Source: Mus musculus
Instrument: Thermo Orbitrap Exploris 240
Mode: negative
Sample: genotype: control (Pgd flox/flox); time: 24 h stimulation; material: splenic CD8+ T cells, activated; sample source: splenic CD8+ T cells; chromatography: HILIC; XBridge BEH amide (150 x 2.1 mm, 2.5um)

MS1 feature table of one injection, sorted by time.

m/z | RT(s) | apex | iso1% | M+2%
395.020 | 458 | 9.8e4 | - | -
219.011 | 458 | 8.0e4 | - | -
359.043 | 458 | 6.7e4 | - | -
284.983 | 458 | 6.2e4 | - | -
272.954 | 458 | 5.3e4 | - | -
181.072 | 458 | 5.0e4 | - | -
140.010 | 458 | 4.4e4 | - | -
274.951 | 458 | 3.4e4 | - | -
381.025 | 458 | 3.4e4 | - | -
123.902 | 459 | 3.9e5 | - | -
337.063 | 459 | 2.8e5 | 8 | -
193.013 | 459 | 2.7e5 | 4 | 35
179.019 | 459 | 1.5e5 | - | -
315.081 | 459 | 1.1e5 | - | -
114.031 | 459 | 1.0e5 | - | -
239.040 | 459 | 7.9e4 | - | -
351.056 | 459 | 7.7e4 | - | -
158.034 | 459 | 4.1e4 | - | -
517.088 | 459 | 3.9e4 | - | -
397.017 | 459 | 3.6e4 | - | -
89.022 | 461 | 3.6e5 | - | -
245.043 | 461 | 7.4e4 | - | -
187.036 | 461 | 5.8e4 | - | -
269.050 | 461 | 4.6e4 | - | -
641.091 | 461 | 4.1e4 | - | -
299.012 | 461 | 4.1e4 | - | -
242.014 | 462 | 5.9e4 | - | -
187.010 | 462 | 4.8e4 | - | -
220.032 | 462 | 4.2e4 | - | -
180.957 | 464 | 4.2e4 | - | -
202.987 | 464 | 3.6e4 | - | -
71.014 | 465 | 1.7e5 | - | -
247.063 | 465 | 3.8e4 | - | -
112.986 | 467 | 5.1e5 | - | -
146.966 | 468 | 3.9e4 | - | -
182.964 | 468 | 3.6e4 | - | -
169.834 | 469 | 5.1e5 | - | -
167.837 | 469 | 4.5e5 | - | -
174.829 | 469 | 4.2e5 | - | -
171.832 | 469 | 2.7e5 | - | -
